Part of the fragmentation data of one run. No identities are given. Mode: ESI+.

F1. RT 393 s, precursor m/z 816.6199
{"mz_array": [184.0732, 758.5674, 816.6130], "intensity_array": [1351, 10000, 2098]}

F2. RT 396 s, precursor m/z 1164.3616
{"mz_array": [184.0730, 758.5671, 759.5709, 760.5753, 784.5832, 785.5883, 786.5905], "intensity_array": [1235, 4822, 4290, 1259, 10000, 9297, 2472]}

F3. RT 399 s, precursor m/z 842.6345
{"mz_array": [184.0731, 784.5824, 842.6349], "intensity_array": [1109, 10000, 1514]}

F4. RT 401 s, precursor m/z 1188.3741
{"mz_array": [184.0732, 758.5691, 759.5688, 766.5675, 767.5787, 772.5814, 773.5857, 774.5864, 782.5695, 783.5775, 784.5825, 785.5848, 786.5884, 792.5833, 796.5775, 806.5654, 807.5657, 808.5832, 809.5901, 810.5953, 834.6042, 1188.3563], "intensity_array": [933, 677, 325, 837, 369, 1097, 873, 327, 341, 213, 10000, 3113, 753, 372, 278, 762, 750, 4448, 621, 714, 296, 1656]}

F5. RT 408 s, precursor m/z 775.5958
{"mz_array": [184.0730, 185.0769, 186.0790, 385.2739, 386.2755, 390.2755, 391.2810, 509.2771, 633.5294, 634.5269, 734.5728, 757.5365, 760.5807, 761.5823, 768.5906, 772.5787, 773.5846], "intensity_array": [8649, 1777, 1032, 5641, 6719, 3158, 2256, 594, 386, 4117, 380, 475, 10000, 7352, 1297, 8849, 6992]}

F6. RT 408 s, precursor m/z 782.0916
{"mz_array": [184.0730, 185.0784, 599.4963, 723.4766, 734.5415, 734.5640, 735.5778, 736.5897, 760.5792, 761.5866, 762.5834, 772.5695, 780.0550], "intensity_array": [10000, 831, 404, 794, 203, 550, 907, 483, 7464, 8714, 3578, 291, 250]}

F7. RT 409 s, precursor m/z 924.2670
{"mz_array": [207.0332, 221.0839, 223.0637, 266.9989, 281.0502, 285.0098, 297.0824, 299.0638, 341.0181, 355.0702, 359.0296, 371.1004, 415.0347, 429.0889, 445.1200, 463.1280, 503.1073, 519.1399, 577.1227, 651.1537, 889.2328, 924.2692], "intensity_array": [71, 110, 236, 245, 626, 74, 243, 122, 858, 3396, 126, 3225, 135, 2603, 1936, 71, 387, 361, 126, 116, 1610, 10000]}

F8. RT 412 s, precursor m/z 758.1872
{"mz_array": [125.0000, 184.0736], "intensity_array": [203, 10000]}

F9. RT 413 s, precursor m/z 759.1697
{"mz_array": [124.9990, 184.0731, 185.0750], "intensity_array": [246, 10000, 655]}

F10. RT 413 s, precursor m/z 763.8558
{"mz_array": [124.9998, 184.0735, 185.0764, 186.0776, 187.0806, 761.1432], "intensity_array": [244, 10000, 4255, 3207, 398, 484]}

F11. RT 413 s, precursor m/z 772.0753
{"mz_array": [125.0000, 184.0729, 185.0771, 577.5190, 578.5193, 599.4991, 600.5034, 723.4904, 724.4963, 760.5803, 761.5844, 762.5896, 763.5865, 766.5690, 772.0702], "intensity_array": [237, 10000, 1019, 297, 222, 665, 358, 668, 611, 7212, 5154, 397, 337, 654, 1399]}

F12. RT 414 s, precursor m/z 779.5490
{"mz_array": [184.0729, 388.2884, 445.2621, 478.2532, 478.3291, 491.3033, 504.3407, 577.5139, 596.5305, 607.5648, 638.4238, 638.5418, 651.4360, 720.5270, 739.4818, 760.5837, 761.5711, 761.5995, 762.5894, 772.5049, 773.5997, 779.5597], "intensity_array": [940, 120, 94, 107, 406, 112, 788, 261, 197, 299, 108, 221, 298, 346, 155, 1810, 437, 488, 143, 103, 103, 10000]}

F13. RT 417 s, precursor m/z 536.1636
{"mz_array": [73.0483, 147.0656, 149.0448, 207.0322, 221.0840, 223.0640, 265.0194, 281.0514, 299.0617, 326.9659, 341.0179, 415.0365, 503.1073, 519.1382, 536.1653], "intensity_array": [208, 1080, 529, 230, 680, 293, 337, 10000, 1477, 1577, 1232, 2849, 3809, 3013, 7690]}

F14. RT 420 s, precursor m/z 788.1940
{"mz_array": [86.0979, 124.9999, 184.0731, 185.0761, 186.0775, 785.0754], "intensity_array": [252, 456, 10000, 2428, 202, 268]}

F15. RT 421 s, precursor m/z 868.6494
{"mz_array": [184.0732, 810.5983, 868.6469], "intensity_array": [1010, 10000, 1696]}

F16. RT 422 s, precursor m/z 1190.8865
{"mz_array": [184.0729, 749.5053, 750.5133, 760.5829, 761.5811, 774.5953, 784.5899, 786.5991, 787.5988, 788.5939, 808.5817, 809.5809, 810.5978, 811.6042, 834.5909, 1190.8853], "intensity_array": [959, 273, 311, 963, 410, 232, 299, 10000, 2766, 335, 4048, 1935, 3940, 1027, 297, 2391]}

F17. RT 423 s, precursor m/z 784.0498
{"mz_array": [125.0002, 184.0730, 185.0754, 760.5848, 761.5851, 762.5831, 763.5901], "intensity_array": [215, 10000, 412, 343, 624, 732, 332]}

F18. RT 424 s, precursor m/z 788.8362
{"mz_array": [86.0977, 125.0001, 184.0728, 185.0757, 186.0775, 786.0728], "intensity_array": [253, 537, 10000, 5613, 2886, 1406]}

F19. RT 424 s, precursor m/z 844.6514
{"mz_array": [184.0729, 786.5974, 844.6479], "intensity_array": [1127, 10000, 1643]}

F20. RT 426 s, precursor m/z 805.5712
{"mz_array": [184.0737, 185.0775, 447.2758, 502.3273, 506.3586, 521.3263, 603.5208, 663.4390, 664.2581, 665.4466, 746.5123, 765.4860, 782.5654, 782.5924, 783.5903, 786.5970, 787.6047, 788.5720, 788.6062, 789.6139, 802.9805, 805.5722], "intensity_array": [1100, 148, 78, 891, 657, 56, 354, 455, 70, 126, 89, 209, 255, 203, 374, 1534, 389, 63, 111, 111, 65, 10000]}

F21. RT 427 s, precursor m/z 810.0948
{"mz_array": [184.0736, 626.5186, 750.5114, 786.6000, 787.6030, 807.9963, 808.5828], "intensity_array": [10000, 244, 241, 404, 325, 356, 417]}

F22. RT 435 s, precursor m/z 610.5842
{"mz_array": [59.0624, 264.2706, 283.2649, 311.2585, 312.2603, 313.2669, 337.2759, 338.2759, 339.2788, 355.0714, 369.3499, 534.5206, 534.5392, 574.4839, 575.4936, 593.5062, 608.6253, 610.5865], "intensity_array": [2369, 275, 143, 331, 531, 243, 138, 394, 306, 107, 126, 286, 241, 119, 5161, 666, 118, 10000]}

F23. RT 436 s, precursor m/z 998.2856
{"mz_array": [221.0845, 223.0631, 266.9985, 281.0511, 297.0816, 299.0615, 341.0182, 355.0701, 359.0281, 371.1013, 415.0359, 429.0881, 445.1195, 503.1067, 519.1368, 593.1565, 725.1630, 741.1894, 947.2154, 963.2496, 995.0825, 998.2845], "intensity_array": [179, 288, 272, 1011, 302, 209, 1068, 3806, 184, 4475, 252, 3250, 2839, 1573, 575, 115, 138, 120, 145, 2389, 115, 10000]}

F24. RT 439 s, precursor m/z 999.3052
{"mz_array": [221.0845, 223.0636, 266.9987, 281.0510, 282.0513, 297.0829, 299.0621, 341.0175, 342.0185, 355.0698, 356.0701, 371.1012, 372.1014, 429.0884, 430.0887, 445.1192, 446.1202, 503.1046, 504.1080, 519.1383, 520.1409, 964.2507], "intensity_array": [545, 722, 758, 2713, 1093, 661, 626, 2656, 1342, 9417, 5426, 10000, 6206, 6332, 5579, 5831, 4803, 2681, 3040, 836, 963, 8755]}

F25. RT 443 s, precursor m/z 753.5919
{"mz_array": [203.1786, 204.1826, 269.2266, 270.2296, 294.3148, 295.3168, 307.2985, 308.3034, 361.2732, 362.2766, 392.2915, 393.2947, 466.3249, 467.3338, 484.2821, 485.2839, 611.5399, 612.5405, 735.5472, 751.1367], "intensity_array": [471, 226, 312, 241, 414, 368, 482, 405, 9031, 10000, 6159, 5305, 261, 322, 652, 994, 499, 6527, 805, 246]}

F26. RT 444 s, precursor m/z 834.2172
{"mz_array": [184.0731, 207.0325, 223.0643, 266.9998, 281.0520, 285.0118, 297.0811, 299.0622, 341.0184, 355.0700, 359.0272, 371.1010, 429.0893, 445.1194, 447.1007, 650.5784, 651.5345, 774.5671, 775.5236, 775.5697, 812.6067, 834.2161], "intensity_array": [378, 125, 392, 308, 664, 109, 327, 225, 715, 3020, 142, 3618, 1322, 1476, 217, 384, 142, 407, 105, 109, 185, 10000]}

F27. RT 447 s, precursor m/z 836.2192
{"mz_array": [184.0727, 223.0632, 266.9991, 281.0516, 283.0521, 299.0668, 341.0171, 343.0118, 355.0704, 356.0714, 357.0661, 371.1008, 372.1002, 373.0985, 429.0880, 430.0905, 431.0845, 445.1183, 446.1203, 447.1164, 811.6611, 836.2134], "intensity_array": [2197, 227, 235, 353, 182, 196, 167, 160, 1163, 597, 848, 1152, 735, 913, 395, 226, 412, 383, 259, 636, 270, 10000]}

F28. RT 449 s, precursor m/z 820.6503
{"mz_array": [184.0730, 762.5988], "intensity_array": [2787, 10000]}

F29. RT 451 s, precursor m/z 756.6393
{"mz_array": [184.0727, 236.2367, 254.2447, 264.2670, 338.2746, 363.2846, 364.2956, 365.2945, 393.2928, 483.3663, 551.5004, 558.5601, 576.5660, 594.5774, 605.5599, 613.5486, 614.5349, 614.5624, 615.5590, 721.5942, 738.6211, 754.1472], "intensity_array": [2985, 1727, 353, 735, 216, 218, 420, 305, 251, 736, 347, 1443, 5371, 765, 271, 433, 209, 721, 6662, 259, 10000, 248]}

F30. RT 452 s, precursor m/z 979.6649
{"mz_array": [184.0731, 785.6483, 979.6771], "intensity_array": [1187, 10000, 2305]}

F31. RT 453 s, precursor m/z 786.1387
{"mz_array": [124.9999, 184.0733, 767.6378], "intensity_array": [248, 10000, 294]}

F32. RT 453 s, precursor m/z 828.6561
{"mz_array": [184.0738, 185.0755, 385.2721, 429.0787, 429.0967, 769.4860, 770.6044], "intensity_array": [2679, 267, 381, 235, 280, 672, 10000]}

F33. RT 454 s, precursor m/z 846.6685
{"mz_array": [184.0735, 788.6147, 846.6565], "intensity_array": [1176, 10000, 2605]}

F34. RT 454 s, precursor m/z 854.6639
{"mz_array": [184.0728, 796.6188, 854.6699], "intensity_array": [1052, 10000, 2247]}

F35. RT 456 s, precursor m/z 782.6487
{"mz_array": [184.0736, 262.2530, 584.5779, 599.4992, 602.5856, 620.5953, 641.5746, 723.4921, 723.5439, 764.6334], "intensity_array": [10000, 1436, 848, 538, 3198, 557, 356, 669, 728, 8134]}

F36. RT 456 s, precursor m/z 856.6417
{"mz_array": [184.0729, 796.6307, 797.4969, 797.6134, 798.6251, 856.6400], "intensity_array": [1157, 160, 74, 159, 2920, 10000]}

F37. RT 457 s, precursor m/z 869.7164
{"mz_array": [184.0733, 810.5958, 811.5941, 811.6634, 869.7108], "intensity_array": [1600, 313, 1560, 10000, 1331]}

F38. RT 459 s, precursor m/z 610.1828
{"mz_array": [73.0490, 147.0665, 221.0851, 266.9991, 281.0518, 285.0102, 299.0619, 311.2580, 313.2747, 326.9671, 337.2745, 339.2910, 355.0707, 371.1023, 400.9844, 415.0377, 489.0547, 575.5026, 577.1246, 610.1835], "intensity_array": [120, 140, 851, 662, 823, 179, 151, 105, 515, 165, 454, 129, 5078, 156, 502, 352, 199, 1181, 238, 10000]}

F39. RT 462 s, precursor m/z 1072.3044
{"mz_array": [221.0846, 223.0641, 267.0001, 281.0520, 297.0837, 299.0622, 341.0189, 355.0709, 359.0286, 371.1021, 415.0365, 429.0894, 445.1209, 503.1083, 519.1390, 577.1266, 799.1829, 815.2115, 1021.2374, 1037.2690, 1068.8599, 1072.3030], "intensity_array": [220, 193, 232, 930, 269, 209, 903, 3804, 193, 4094, 225, 2788, 3064, 1398, 606, 402, 147, 166, 215, 2876, 164, 10000]}

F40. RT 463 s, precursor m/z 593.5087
{"mz_array": [239.2414, 262.2494, 262.2768, 263.2514, 281.2649, 313.2760, 337.2704, 355.0750, 575.5060, 575.5611, 575.5781, 593.5104], "intensity_array": [446, 701, 234, 234, 363, 2162, 3406, 272, 10000, 2250, 346, 2673]}

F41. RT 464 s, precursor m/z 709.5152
{"mz_array": [439.2047, 440.1966, 495.2655, 496.2703, 551.3271, 552.3314, 607.3752, 607.3951, 608.3937, 663.4338, 663.4587, 664.4563, 668.2410, 709.5150], "intensity_array": [367, 157, 899, 1238, 638, 1908, 167, 518, 3098, 137, 271, 6445, 538, 10000]}

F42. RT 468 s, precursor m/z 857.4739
{"mz_array": [184.0731, 195.0360, 799.6633, 857.4814], "intensity_array": [2280, 4231, 10000, 8267]}

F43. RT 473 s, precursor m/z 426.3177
{"mz_array": [86.0967, 93.0677, 101.0601, 159.1011, 162.9458, 180.9579, 184.0762, 217.1424, 222.0256, 240.0296, 264.2708, 354.8816, 404.3170, 409.2796, 417.3134, 426.3233], "intensity_array": [263, 122, 855, 318, 845, 170, 86, 93, 282, 732, 1266, 119, 127, 1958, 1158, 10000]}

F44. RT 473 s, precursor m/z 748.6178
{"mz_array": [184.0733, 311.2927, 607.5626, 746.1866, 748.6159], "intensity_array": [1824, 54, 1757, 55, 10000]}

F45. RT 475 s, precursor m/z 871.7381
{"mz_array": [184.0734, 813.6807, 871.7323], "intensity_array": [1406, 10000, 1310]}

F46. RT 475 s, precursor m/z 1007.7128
{"mz_array": [184.0733, 813.6821, 1007.7056], "intensity_array": [1171, 10000, 2198]}

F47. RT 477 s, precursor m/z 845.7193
{"mz_array": [184.0740, 787.5884, 787.6668, 845.7177], "intensity_array": [1749, 275, 10000, 1511]}

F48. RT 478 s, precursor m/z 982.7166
{"mz_array": [184.0734, 787.6660, 788.6671], "intensity_array": [1081, 1187, 10000]}

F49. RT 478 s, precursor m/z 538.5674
{"mz_array": [59.0629, 59.0870, 264.2719, 281.0526, 297.0846, 497.2698, 521.5013, 521.5347, 538.5621], "intensity_array": [2490, 75, 158, 326, 335, 650, 2590, 814, 10000]}

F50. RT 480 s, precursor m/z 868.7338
{"mz_array": [184.0723, 792.6688, 810.5968, 812.6132, 868.7208], "intensity_array": [1619, 442, 10000, 1091, 3386]}

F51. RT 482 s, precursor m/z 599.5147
{"mz_array": [59.0632, 231.1058, 313.2794, 314.2776, 326.2702, 339.3003, 564.4725, 564.4929, 564.5143, 581.5422, 590.8776, 599.5148], "intensity_array": [2678, 378, 439, 122, 125, 254, 393, 229, 1246, 333, 268, 10000]}

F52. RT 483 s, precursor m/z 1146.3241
{"mz_array": [221.0840, 223.0633, 266.9993, 281.0517, 297.0823, 299.0619, 341.0185, 355.0701, 359.0282, 371.1013, 415.0370, 429.0887, 445.1201, 503.1080, 519.1385, 577.1259, 651.1432, 889.2301, 1095.2548, 1111.2878, 1142.6383, 1146.3210], "intensity_array": [266, 166, 214, 865, 275, 218, 860, 3267, 188, 3796, 218, 3230, 3132, 1328, 668, 333, 207, 186, 309, 3499, 200, 10000]}

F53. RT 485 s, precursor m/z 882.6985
{"mz_array": [184.0730, 824.6492, 882.7021], "intensity_array": [1010, 10000, 1431]}

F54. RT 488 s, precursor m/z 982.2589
{"mz_array": [184.0736, 223.0618, 266.9974, 281.0510, 297.0799, 341.0197, 355.0682, 371.1005, 373.0834, 429.0870, 445.1178, 503.1012, 519.1362, 595.1348, 644.5295, 787.5966, 787.6740, 788.6133, 788.6375, 788.6737, 921.6440, 982.2535], "intensity_array": [1113, 171, 252, 408, 128, 762, 2117, 2030, 115, 1272, 1394, 223, 238, 242, 114, 293, 3723, 1647, 279, 942, 136, 10000]}

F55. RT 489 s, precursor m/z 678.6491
{"mz_array": [59.0631, 263.2369, 379.2712, 379.2886, 381.2989, 489.3923, 580.5357, 580.5618, 601.5148, 602.5815, 620.5853, 661.5021, 661.5312, 676.4572, 678.6489], "intensity_array": [1077, 77, 164, 216, 353, 52, 132, 68, 107, 481, 99, 58, 102, 74, 10000]}

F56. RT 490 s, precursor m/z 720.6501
{"mz_array": [100.1123, 184.0738, 253.2393, 263.2713, 317.2047, 321.2101, 322.2030, 340.2278, 369.3518, 579.5392, 602.5840, 603.5622, 603.6010, 649.4537, 660.4655, 660.4916, 685.5549, 685.5874, 703.5539, 720.6454], "intensity_array": [2253, 1470, 142, 261, 117, 363, 352, 99, 681, 4456, 219, 132, 271, 136, 229, 229, 140, 93, 142, 10000]}

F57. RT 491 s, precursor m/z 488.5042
{"mz_array": [57.0731, 89.0620, 107.0710, 177.1122, 195.0342, 196.0426, 275.2595, 289.2754, 303.2869, 313.2754, 327.2516, 359.1985, 391.3450, 408.3721, 453.3381, 458.3191, 471.3234, 471.3406, 471.4581, 471.4749, 471.4933, 488.5041], "intensity_array": [261, 886, 4805, 184, 331, 291, 574, 2454, 378, 210, 608, 637, 880, 639, 442, 508, 901, 515, 343, 1630, 601, 10000]}

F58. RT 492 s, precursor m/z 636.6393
{"mz_array": [59.0635, 184.0715, 252.2735, 263.2258, 264.2700, 282.2747, 310.3156, 337.2726, 339.2927, 556.4427, 578.5967, 600.6088, 601.5156, 601.5892, 618.6244, 619.4921, 619.5136, 619.6133, 636.6378], "intensity_array": [1746, 156, 73, 149, 559, 193, 273, 569, 718, 217, 248, 211, 3335, 169, 1726, 285, 500, 514, 10000]}

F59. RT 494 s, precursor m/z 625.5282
{"mz_array": [59.0626, 59.0714, 195.0310, 221.0881, 237.0842, 282.0524, 295.1090, 296.1124, 389.2439, 431.1117, 590.5200, 608.1980, 625.5327], "intensity_array": [1171, 768, 665, 1132, 2649, 480, 491, 819, 188, 395, 1157, 704, 10000]}

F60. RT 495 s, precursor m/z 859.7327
{"mz_array": [184.0730, 764.5806, 801.6804, 859.7236], "intensity_array": [2100, 411, 10000, 1769]}

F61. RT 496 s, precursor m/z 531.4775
{"mz_array": [107.0488, 149.0577, 163.1043, 167.0646, 195.0328, 419.3594, 475.4091, 531.4780], "intensity_array": [722, 4785, 594, 1503, 649, 10000, 5322, 3215]}

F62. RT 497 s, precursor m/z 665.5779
{"mz_array": [337.2785, 338.2725, 339.2908, 340.2901, 364.2878, 365.3062, 366.3052, 367.3148, 367.3295, 368.3227, 617.5965, 629.5612, 629.6080, 630.5531, 647.6134, 648.5444, 648.5710, 665.5856], "intensity_array": [221, 276, 701, 509, 325, 383, 748, 442, 211, 667, 323, 452, 1056, 10000, 1788, 485, 1024, 4543]}

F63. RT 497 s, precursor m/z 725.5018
{"mz_array": [116.9671, 134.9790, 195.0357, 357.1931, 542.5007, 578.5021, 621.0378, 643.5300, 666.4678, 666.4885, 666.4987], "intensity_array": [860, 354, 10000, 648, 1154, 367, 570, 1160, 591, 591, 886]}

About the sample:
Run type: pooled QC
Method: positive mode
Dataset: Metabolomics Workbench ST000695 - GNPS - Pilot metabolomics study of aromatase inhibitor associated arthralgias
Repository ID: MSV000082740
